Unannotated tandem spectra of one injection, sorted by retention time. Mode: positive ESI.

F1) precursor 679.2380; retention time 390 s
337.106 843
338.108 132
365.066 50
365.136 999
366.140 318
677.366 67
677.413 76

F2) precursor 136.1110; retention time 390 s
121.089 189
132.079 39
136.112 999

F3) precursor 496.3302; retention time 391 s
80.949 75
81.029 59
90.978 166
122.036 69
124.121 56
155.016 51
177.116 45
186.913 61
215.143 99
216.926 45
221.138 107
226.946 128
229.042 59
233.075 118
246.874 77
250.118 61
312.852 53
321.140 61
337.109 147
361.987 64
365.136 67
375.314 77
410.834 45
476.746 64
493.243 136
493.919 48
494.310 85
496.327 999

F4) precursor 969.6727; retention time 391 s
149.095 50
156.040 58
158.964 61
164.928 50
199.146 69
200.949 61
226.948 108
337.099 63
340.813 50
411.699 100
448.898 61
454.924 55
491.843 58
494.664 53
544.737 61
546.810 74
580.683 55
589.369 82
592.101 204
713.015 63
766.985 66
796.850 69
802.603 61
805.518 58
814.329 63
879.783 74
908.780 58
969.670 999

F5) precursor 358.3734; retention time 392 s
88.077 166
90.974 204
105.032 257
151.145 212
163.075 999
175.030 151
192.875 159
204.920 197
206.946 197
220.929 242
235.882 303
244.866 174
283.258 197
314.854 189
339.354 129
356.285 295
356.389 159

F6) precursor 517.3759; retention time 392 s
84.092 85
158.963 68
164.930 71
226.900 78
226.947 78
227.951 112
237.823 99
238.889 61
243.917 136
253.978 78
271.884 65
285.041 112
293.868 88
302.960 58
317.199 163
319.202 68
337.113 88
350.894 71
386.123 78
390.882 68
400.087 105
458.950 65
475.851 119
499.288 88
514.266 61
515.217 65
515.413 95
517.370 999

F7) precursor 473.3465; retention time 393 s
87.053 81
137.106 124
200.953 152
228.098 74
267.161 93
274.905 65
281.080 56
288.858 78
337.148 56
374.987 53
386.181 65
423.196 115
426.778 50
446.792 65
471.317 59
473.349 999

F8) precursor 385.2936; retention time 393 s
129.072 27
142.948 53
157.023 43
164.931 71
188.062 63
250.895 41
251.896 50
268.869 28
284.875 38
300.964 30
327.160 37
343.134 32
344.974 55
345.170 27
350.346 30
383.204 30
383.265 40
385.290 999

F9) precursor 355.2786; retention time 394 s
75.024 69
90.965 46
129.993 96
133.061 55
164.928 39
170.062 53
243.157 41
251.990 46
313.287 55
314.850 39
338.335 107
353.092 43
355.279 999

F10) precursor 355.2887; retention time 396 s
88.027 591
93.037 636
117.073 886
147.093 772
147.116 522
164.939 749
169.056 772
183.061 886
186.999 386
190.157 409
220.869 772
230.139 500
244.909 386
294.684 522
314.297 591
331.305 817
332.311 386
336.880 431
338.304 363
338.337 999
339.348 659
350.310 500

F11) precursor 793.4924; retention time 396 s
87.043 49
128.950 71
163.061 49
164.916 45
227.952 69
242.131 56
293.161 53
352.891 62
384.857 53
427.860 53
440.308 49
443.298 47
476.808 47
480.823 45
480.951 58
495.216 45
524.949 67
605.548 47
652.232 185
667.068 56
675.838 47
689.428 65
722.585 58
733.959 49
747.479 71
748.411 49
750.497 67
793.494 999

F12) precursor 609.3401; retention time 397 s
115.075 37
158.957 42
195.078 43
200.949 29
226.914 37
246.862 34
266.890 29
270.972 55
309.202 55
329.162 61
337.100 130
338.107 29
339.112 58
365.136 27
426.135 56
432.097 34
437.129 34
451.235 29
473.922 34
476.838 32
513.782 38
532.742 29
539.941 29
541.873 30
562.896 55
579.780 38
606.425 37
609.335 999

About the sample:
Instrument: maXis
Run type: blank
Title: Danone fermentation study
